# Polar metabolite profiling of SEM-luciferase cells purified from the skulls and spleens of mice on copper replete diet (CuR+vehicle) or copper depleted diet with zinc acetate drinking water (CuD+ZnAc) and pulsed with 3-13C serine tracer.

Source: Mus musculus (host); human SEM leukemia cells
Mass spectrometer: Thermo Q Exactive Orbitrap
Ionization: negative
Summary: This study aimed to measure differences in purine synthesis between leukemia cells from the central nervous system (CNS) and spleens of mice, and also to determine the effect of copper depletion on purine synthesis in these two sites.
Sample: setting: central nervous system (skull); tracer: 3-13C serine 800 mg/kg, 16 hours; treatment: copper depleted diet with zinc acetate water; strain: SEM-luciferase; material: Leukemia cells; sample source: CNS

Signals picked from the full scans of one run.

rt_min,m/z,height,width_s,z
0.28,155.000,1.4e5,29,-
0.36,132.057,3.2e5,5,-
0.36,107.036,2.6e5,6,-
0.36,130.041,9.2e4,12,-
0.36,118.041,7.5e4,15,-
0.36,162.068,6.8e4,8,-
0.36,152.047,6.7e4,11,-
0.36,198.078,6.6e4,9,-
0.46,135.030,1.9e6,98,-
0.47,232.925,7.3e4,18,-
0.53,114.936,2.2e5,12,-
0.53,169.015,6.6e4,21,-
0.59,416.843,9.2e4,77,-
0.59,440.862,7.2e4,39,-
0.63,94.978,6.6e4,8,-
0.69,125.900,1.9e5,20,-
0.69,350.871,1.2e5,91,-
0.75,325.203,6.4e4,15,-
0.77,132.057,7.6e5,5,-
0.77,107.036,7.3e5,5,-
0.77,163.063,5.1e5,5,-
0.77,148.052,5.0e5,5,-
0.77,121.052,4.1e5,5,-
0.77,145.052,3.8e5,5,-
0.77,175.063,3.1e5,5,-
0.77,133.052,2.2e5,8,-
0.77,125.900,2.0e5,22,-
0.77,177.079,2.0e5,8,-
0.77,114.936,2.0e5,14,-
0.77,198.079,1.4e5,11,-
0.77,107.025,1.2e5,14,-
0.77,161.047,1.1e5,11,-
0.77,152.047,1.1e5,19,-
0.77,210.078,1.1e5,11,-
0.77,203.094,1.1e5,11,-
0.77,200.094,1.0e5,7,-
0.77,123.020,8.8e4,21,-
0.77,135.057,8.0e4,8,-
0.79,94.984,7.6e4,8,-
0.79,342.200,7.2e4,70,-
0.85,128.036,3.2e6,15,-
0.86,120.999,6.8e4,48,-
0.88,114.936,2.1e5,12,-
0.90,849.610,6.8e4,33,-
0.92,286.920,9.8e4,96,-
0.92,325.205,6.4e4,7,-
0.98,353.327,6.6e4,11,-
1.00,135.945,3.1e6,25,-
1.00,94.978,8.8e4,18,-
1.00,366.302,6.6e4,20,-
1.04,128.036,3.2e6,30,-
1.06,149.098,7.2e4,13,-
1.08,171.068,1.9e6,5,-
1.08,145.052,1.9e6,5,-
1.08,163.063,1.8e6,6,-
1.08,148.052,1.8e6,5,-
1.08,121.052,1.6e6,6,-
1.08,159.068,1.4e6,5,-
1.08,175.063,1.3e6,7,-
1.08,157.052,1.3e6,6,-
1.08,134.036,1.3e6,5,-
1.08,122.036,1.1e6,6,-
1.08,133.052,1.1e6,5,-
1.08,136.052,9.6e5,5,-
1.08,131.036,9.4e5,5,-
1.08,130.041,9.0e5,6,-
1.08,118.041,8.6e5,6,-
1.08,202.074,8.0e5,6,-
1.08,120.057,8.0e5,5,-
1.08,189.079,7.9e5,7,-
1.08,173.083,7.5e5,5,-
1.08,177.079,7.3e5,8,-
1.08,187.063,7.0e5,5,-
1.08,162.068,6.9e5,6,-
1.08,150.068,5.5e5,6,-
1.08,105.046,5.1e5,5,-
1.08,201.078,5.1e5,6,-
1.08,108.021,5.0e5,8,-
1.08,173.047,5.0e5,5,-
1.08,214.074,4.9e5,8,-
1.08,161.047,4.8e5,7,-
1.08,185.083,4.6e5,5,-
1.08,146.073,4.1e5,9,-
1.08,119.025,3.9e5,9,-
1.08,121.041,3.7e5,5,-
1.08,184.063,3.7e5,7,-
1.08,241.085,3.2e5,6,-
1.08,166.062,3.2e5,9,-
1.08,138.068,2.9e5,7,-
1.08,196.063,2.9e5,7,-
1.08,135.057,2.8e5,7,-
1.08,152.047,2.7e5,8,-
1.08,199.062,2.3e5,5,-
1.08,113.036,2.2e5,29,-
1.08,197.083,2.0e5,7,-
1.08,116.026,1.9e5,5,-
1.08,226.110,1.7e5,7,-
1.08,143.036,9.9e4,18,-
1.10,209.003,8.2e4,68,-
1.10,208.016,6.7e4,22,-
